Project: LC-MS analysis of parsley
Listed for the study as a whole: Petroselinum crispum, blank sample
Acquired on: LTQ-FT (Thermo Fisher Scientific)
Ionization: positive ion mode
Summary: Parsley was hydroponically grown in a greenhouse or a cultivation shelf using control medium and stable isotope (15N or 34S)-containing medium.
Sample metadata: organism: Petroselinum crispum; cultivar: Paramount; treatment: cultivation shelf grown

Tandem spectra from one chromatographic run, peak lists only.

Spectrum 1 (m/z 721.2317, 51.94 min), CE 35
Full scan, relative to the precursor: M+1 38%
271.0892	100
433.1238	48
272.0881	15
434.1230	12
559.2635	11
560.2905	5

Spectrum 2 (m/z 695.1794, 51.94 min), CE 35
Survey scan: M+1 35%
315.1474	100
563.2263	41
316.2249	18
564.1974	9
609.1772	7
299.1029	6
477.1221	5
519.1739	3
300.2024	3

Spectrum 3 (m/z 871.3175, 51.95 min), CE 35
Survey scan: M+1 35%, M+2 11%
827.3369	100
564.4943	85
742.4538	71
853.3277	55
563.8469	52
435.2831	40
724.4951	36
698.3975	25
809.4016	23
741.4260	21
796.1363	16
562.4216	15
546.3558	14
810.4005	12

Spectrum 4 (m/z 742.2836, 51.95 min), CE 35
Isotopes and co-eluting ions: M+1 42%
724.2622	100
595.4219	25
706.3577	16
577.4893	10
613.4792	4
649.4391	3

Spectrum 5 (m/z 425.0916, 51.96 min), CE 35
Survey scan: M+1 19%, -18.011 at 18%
407.2121	100
406.3821	44
389.2035	30
231.0648	16
248.8922	14
303.0059	12
126.9081	7
415.0823	7
362.3277	6
410.1981	5
320.9937	5
408.3385	4
379.1292	4
416.0264	4

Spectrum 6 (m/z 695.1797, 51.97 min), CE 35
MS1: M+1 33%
315.1241	100
563.2253	38
316.1125	20
564.1655	12
299.1012	7
609.1802	7
477.1457	4
519.1760	4
300.0754	3

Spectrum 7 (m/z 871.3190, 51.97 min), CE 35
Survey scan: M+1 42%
564.1935	100
827.2711	52
742.4484	42
724.2525	39
853.3976	37
435.3843	34
809.3394	15
698.2834	14
741.6713	11
546.3772	9
791.3286	8
502.3372	8
562.4662	7
796.4697	7

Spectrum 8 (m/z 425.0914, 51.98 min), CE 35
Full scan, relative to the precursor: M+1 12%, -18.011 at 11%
407.2269	100
389.0259	45
248.8407	25
230.9885	23
415.6598	21
302.9552	13
388.2742	10
379.2586	8
321.2535	8
381.2255	6
385.3498	6
351.1604	6
284.9885	5
360.0118	5

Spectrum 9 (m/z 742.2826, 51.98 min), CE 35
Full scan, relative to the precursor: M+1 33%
724.4207	100
706.4297	26
595.3883	25
577.3937	12
723.5065	9
613.3362	7
594.6092	5
561.1907	3

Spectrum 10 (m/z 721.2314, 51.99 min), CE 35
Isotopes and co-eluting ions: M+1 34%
271.1093	100
272.0394	80
434.1730	52
433.1895	36
273.0916	17
560.3499	17
435.1774	14
561.2952	8
559.4687	8
704.4079	6
705.5198	4

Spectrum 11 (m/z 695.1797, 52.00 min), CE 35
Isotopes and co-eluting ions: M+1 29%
315.1921	100
563.2056	40
316.1541	18
564.1916	12
609.1194	8
299.1290	7
477.1069	5
519.1411	3

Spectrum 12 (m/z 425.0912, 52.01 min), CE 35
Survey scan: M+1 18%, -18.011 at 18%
407.1053	100
389.0228	38
406.2564	18
230.9454	15
248.8928	13
302.9228	10
416.3466	8
360.1119	6
261.0688	5
365.0717	5
242.8879	4
159.0332	3
339.1505	3
212.9525	3

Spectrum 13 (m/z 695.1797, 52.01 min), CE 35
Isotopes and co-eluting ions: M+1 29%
316.1623	100
315.1424	95
564.2014	59
563.3751	20
317.1383	15
565.2197	14
610.2327	12
478.1938	9
299.1520	8
300.1205	8
520.2565	6
678.2744	4
477.1857	3
301.1965	3

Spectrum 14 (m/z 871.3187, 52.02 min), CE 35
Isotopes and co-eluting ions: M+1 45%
564.3053	100
827.4078	68
742.2979	53
853.3286	30
435.3163	29
724.3829	27
565.3353	24
810.3703	16
809.4227	15
698.4100	13
828.4347	11
743.3984	10
854.4208	9
566.3839	9

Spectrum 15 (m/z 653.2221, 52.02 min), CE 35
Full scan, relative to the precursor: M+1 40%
271.0972	100
272.1080	95
520.2057	90
519.1577	29
521.2985	25
273.1074	15
566.1410	8
379.3284	7
434.2167	7
635.3126	6
341.2311	6
323.1617	5
476.1742	5
380.3204	4

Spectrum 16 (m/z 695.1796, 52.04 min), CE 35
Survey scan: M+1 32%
316.1549	100
315.1630	94
564.2030	57
563.3739	20
565.2177	16
317.1414	15
610.1384	14
300.1238	9
299.1179	7
478.1675	6
520.2391	5
652.2840	4
678.3060	4

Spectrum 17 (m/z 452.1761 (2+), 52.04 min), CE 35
387.8094	100
378.7747	35
414.7663	31
436.3352	22
443.3802	12
336.1911	7
308.1587	7
371.7213	7
596.4995	5
645.3381	5
362.6656	4

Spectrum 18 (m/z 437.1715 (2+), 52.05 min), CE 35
363.8287	100
372.6374	81
428.1842	46
299.6436	19
373.3580	18
399.8689	16
428.8376	12
321.2346	10
300.2603	7
399.2129	7
308.1638	6
566.3508	5
582.2409	5
390.7534	3

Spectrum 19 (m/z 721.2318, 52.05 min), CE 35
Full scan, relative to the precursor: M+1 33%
271.0649	100
272.0766	94
434.1573	49
433.0680	36
560.3166	25
435.1598	19
273.0171	19
561.2352	8
301.2211	5
705.5530	5
559.3502	4

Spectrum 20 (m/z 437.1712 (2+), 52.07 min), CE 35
363.7564	100
372.7744	77
299.6967	36
371.8395	27
428.2335	22
427.4128	22
399.7299	19
321.2386	17
362.7540	14
398.8599	12
308.1610	11
428.8574	6
582.2066	5
564.3879	4

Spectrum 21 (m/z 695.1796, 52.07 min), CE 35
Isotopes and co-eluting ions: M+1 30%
316.1478	100
315.1626	85
564.1929	59
563.3504	19
317.2314	13
565.2060	11
610.1693	10
300.1422	8
299.1588	7
478.1602	6
520.2059	6
652.1343	4
678.2198	4
477.0906	3

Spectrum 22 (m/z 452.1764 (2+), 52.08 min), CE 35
387.7897	100
378.8466	33
414.7835	23
436.2260	15
443.3759	12
336.2486	7
645.4225	6
308.1249	6
596.2632	5
371.7849	5

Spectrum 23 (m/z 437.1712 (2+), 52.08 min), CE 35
363.8417	100
372.6930	82
428.3159	36
299.7351	34
399.7947	20
373.3477	17
321.3369	17
308.1555	5
364.8298	4
566.2889	3
582.2897	3

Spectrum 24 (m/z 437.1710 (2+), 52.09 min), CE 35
363.7587	100
372.6421	78
299.6082	29
428.3516	19
321.1993	18
399.6867	14
308.1659	7
427.5579	7
566.3212	6
373.2599	6
362.8275	5
399.0202	4
598.3741	4
568.2673	4

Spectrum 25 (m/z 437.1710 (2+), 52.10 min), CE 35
363.8589	100
372.7859	97
299.7396	30
428.3831	24
399.6096	19
321.2983	16
308.2113	6
400.3287	5
364.7144	4
390.9253	4
566.3126	4
373.7502	3

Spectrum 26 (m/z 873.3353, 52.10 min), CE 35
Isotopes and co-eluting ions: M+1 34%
726.4191	100
744.3740	99
615.3221	74
855.4366	48
597.3723	42
828.3394	18
565.3277	17
743.4516	16
564.4948	12
725.6181	11
854.4752	11
436.2200	7
708.4703	7
837.3974	7

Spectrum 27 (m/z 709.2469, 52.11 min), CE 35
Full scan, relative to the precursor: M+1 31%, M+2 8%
691.5093	100
665.2820	64
690.4693	20
562.4777	20
679.2769	17
669.9765	15
530.5183	14
595.1383	14
609.3893	14
459.1179	14
631.3208	13
547.7585	11
649.3281	10
301.2309	9

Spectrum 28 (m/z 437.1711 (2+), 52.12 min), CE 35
363.7790	100
372.6888	90
299.6945	34
321.1497	16
428.3571	14
399.9048	14
427.6215	6
308.2194	5
399.1408	5
362.8522	4
390.8139	4
566.2759	4

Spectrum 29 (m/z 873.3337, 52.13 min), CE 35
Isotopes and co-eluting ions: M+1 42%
726.3071	100
744.4110	89
615.3001	68
855.4561	45
597.4216	37
743.1976	11
828.3813	10
565.3826	9
708.4556	8
564.6337	6
837.5186	6
854.3873	5
566.4822	3

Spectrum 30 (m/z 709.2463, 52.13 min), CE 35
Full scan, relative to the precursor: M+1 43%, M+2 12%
691.4730	100
690.4891	39
665.3292	24
664.6645	17
688.3953	14
672.5894	12
647.6865	11
685.4324	11
668.7803	11
452.2963	9
639.7170	8
323.2928	8
447.2190	8
544.3535	7

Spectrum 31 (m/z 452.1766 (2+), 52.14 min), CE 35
387.7979	100
378.8658	33
414.7967	26
436.1974	13
443.3505	8
336.2029	6
645.2917	5
308.1126	5
350.3521	4

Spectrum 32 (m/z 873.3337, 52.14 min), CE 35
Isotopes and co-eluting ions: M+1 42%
744.3417	100
726.3817	86
615.3375	60
855.4293	40
597.3589	27
727.4763	14
745.3317	13
856.4674	8
616.3389	8
708.4766	7
837.3950	5
598.4050	4
566.3309	3
798.5353	3

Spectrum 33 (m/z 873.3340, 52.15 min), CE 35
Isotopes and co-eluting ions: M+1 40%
726.3615	100
744.3292	88
615.3174	61
855.6043	40
597.4126	38
743.3831	10
828.3676	9
565.3761	8
854.5750	8
708.3781	7
837.4233	6
669.3194	4
564.2986	4
651.4540	4

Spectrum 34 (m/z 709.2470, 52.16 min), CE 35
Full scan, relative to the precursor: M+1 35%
665.3278	100
691.5112	67
690.4219	33
579.9932	31
322.2104	24
700.1204	16
673.4033	15
614.4588	15
353.2958	12
627.5354	12
460.1704	9
475.4306	9
478.6801	9
574.3654	9

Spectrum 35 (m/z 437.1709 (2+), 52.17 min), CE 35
372.8643	100
363.9013	85
299.8187	27
399.9242	17
321.3752	13
364.7875	10
373.7968	8
428.9794	8
428.2385	6
300.7107	4
566.2759	3

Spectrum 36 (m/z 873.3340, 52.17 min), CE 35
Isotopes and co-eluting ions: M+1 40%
744.3243	100
726.3628	86
615.3420	60
855.4421	41
597.3262	31
727.4240	13
745.3991	12
616.3300	7
856.4940	6
708.3645	6
837.4434	5
598.3152	4
669.4045	4

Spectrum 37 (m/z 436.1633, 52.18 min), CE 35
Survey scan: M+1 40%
371.7412	100
427.2459	80
362.7703	75
398.8265	73
308.2539	33
260.1958	29
418.3786	22
376.3063	13
320.2556	13
417.1943	13
427.9641	12
348.4120	11
262.2359	10
337.2366	9

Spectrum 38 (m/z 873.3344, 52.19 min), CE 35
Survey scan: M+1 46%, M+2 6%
744.3236	100
726.3557	89
615.3232	57
855.4709	38
597.3445	28
727.3897	11
745.4354	11
856.5314	7
616.3383	7
708.4347	6
837.4093	6
598.3018	4
669.3159	4

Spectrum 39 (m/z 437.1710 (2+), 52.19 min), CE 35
372.8592	100
363.9313	91
299.8511	27
399.8760	18
321.3609	15
364.7704	12
428.5580	11
373.7577	10
568.3500	3
300.7234	3
566.2578	3

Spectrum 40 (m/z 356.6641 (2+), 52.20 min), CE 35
292.2289	100
348.3067	81
319.2877	44
130.0178	34
283.3101	29
219.1302	23
437.1944	18
240.7968	17
554.1901	17
566.3137	17
159.0814	14
565.3932	14
325.2068	12
583.3760	12

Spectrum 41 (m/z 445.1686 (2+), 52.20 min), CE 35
371.7431	100
436.2095	98
380.7314	16
564.2971	11
308.2183	10
362.8138	10
435.3665	9
436.8726	9
407.7011	7
307.3815	7
329.2053	5
427.3754	5
398.6608	5
320.3260	4

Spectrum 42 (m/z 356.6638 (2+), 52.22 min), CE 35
292.1800	100
348.2832	84
319.2739	41
129.9443	32
219.1069	23
437.2015	22
554.2316	19
566.3640	18
283.3841	17
240.7323	14
159.0740	13
425.2957	10
325.2957	9
565.5692	9

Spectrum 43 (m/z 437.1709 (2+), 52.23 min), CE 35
363.9478	100
372.7072	70
373.3509	40
299.8221	27
364.8061	19
399.8995	17
321.4023	15
428.5416	11
566.2299	4

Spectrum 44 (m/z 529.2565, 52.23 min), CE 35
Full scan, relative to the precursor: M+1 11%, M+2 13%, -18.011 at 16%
511.3096	100
471.3789	50
261.2546	12
249.1316	4
382.3547	3

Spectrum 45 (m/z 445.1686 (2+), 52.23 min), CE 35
371.7290	100
436.2899	81
380.7254	19
308.2437	14
362.8267	13
564.3453	11
435.5433	10
407.7490	7
398.7157	5
329.2463	4
427.4447	4

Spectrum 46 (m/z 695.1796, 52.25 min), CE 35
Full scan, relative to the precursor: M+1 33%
315.1724	100
563.2366	45
299.0930	7
609.1772	7
477.2101	4
519.1863	4

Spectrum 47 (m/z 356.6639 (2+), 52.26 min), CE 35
348.2936	100
292.1536	97
319.2311	55
130.0239	36
219.1870	34
566.3506	21
437.2800	21
554.2383	17
240.6464	16
292.8252	15
283.8531	13
159.0754	13
325.1593	12
583.3762	12

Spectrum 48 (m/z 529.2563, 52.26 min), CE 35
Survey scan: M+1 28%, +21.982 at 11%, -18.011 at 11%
511.2603	100
471.3542	44
261.2781	14
382.2996	5
249.0954	4

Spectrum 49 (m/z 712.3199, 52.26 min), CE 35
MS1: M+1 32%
695.4323	100
694.3607	81
566.3655	55
565.3340	43
583.2681	39
667.2791	31
676.3294	27
677.3826	12
668.3571	9
548.4347	6
437.2266	6
584.3683	4
536.3649	4

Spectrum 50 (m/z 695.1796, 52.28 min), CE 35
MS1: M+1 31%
315.1541	100
563.1511	47
299.0882	7
609.1210	6
477.0897	4
519.2774	4

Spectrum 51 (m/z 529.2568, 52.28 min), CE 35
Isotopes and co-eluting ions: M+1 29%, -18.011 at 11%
511.4597	100
471.4173	60
261.2823	21
510.8528	14
382.1921	7
251.1016	4
249.0902	4
466.2797	3

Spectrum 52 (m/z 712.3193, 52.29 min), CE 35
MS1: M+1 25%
695.4235	100
694.5321	85
566.3384	56
565.4766	52
583.3339	49
667.3619	34
676.3937	25
536.2637	14
677.4916	14
693.5443	13
668.4102	12
548.4149	11
584.2872	4
675.5070	3

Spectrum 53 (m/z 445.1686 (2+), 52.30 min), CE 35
371.7453	100
436.2609	80
308.1189	16
380.7789	15
564.3056	13
435.5431	12
407.7784	10
379.7972	8
362.6756	7
398.7715	5
370.8604	5
329.1000	4
179.1012	3
363.3435	3

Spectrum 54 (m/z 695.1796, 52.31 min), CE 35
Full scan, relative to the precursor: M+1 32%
315.1514	100
563.2055	50
299.1156	6
609.3019	6
477.2166	4
447.2108	3

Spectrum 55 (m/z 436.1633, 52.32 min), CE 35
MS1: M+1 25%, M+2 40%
427.2704	100
362.7900	26
371.7277	15
398.7057	14
308.1286	8
418.3535	5
376.0563	5
389.6747	3

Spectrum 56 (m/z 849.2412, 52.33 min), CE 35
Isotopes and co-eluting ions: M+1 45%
519.1791	100
831.3347	62
271.1612	49
787.2536	27
830.4747	14
565.2364	12
583.2534	7
433.1180	6
763.3510	5
475.2297	4
813.3304	4
520.1218	3
795.3668	3

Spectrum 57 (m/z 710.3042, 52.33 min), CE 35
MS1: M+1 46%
666.4254	100
692.3722	39
583.3555	28
581.2717	23
693.3754	14
691.2975	11
546.3173	9
563.3849	9
564.3594	7
648.5762	6
552.4754	6
674.3824	4
635.3772	4
565.3959	4

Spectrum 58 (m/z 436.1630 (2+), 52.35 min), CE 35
427.3210	100
362.7690	25
398.7085	10
371.6938	10
564.2078	7
308.1875	7
389.6696	4
418.3664	4
260.2648	3

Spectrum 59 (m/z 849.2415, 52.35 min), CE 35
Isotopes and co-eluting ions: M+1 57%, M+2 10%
519.2621	100
831.2881	63
271.1008	48
787.2197	33
830.2370	11
565.3116	9
583.1129	8
433.2063	6
601.3200	5
813.4175	5
475.1131	3

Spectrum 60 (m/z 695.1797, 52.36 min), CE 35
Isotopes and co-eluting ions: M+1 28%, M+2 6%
315.1958	100
563.1791	56
316.2778	14
564.2450	11
299.0845	8
609.1837	6
447.2291	4
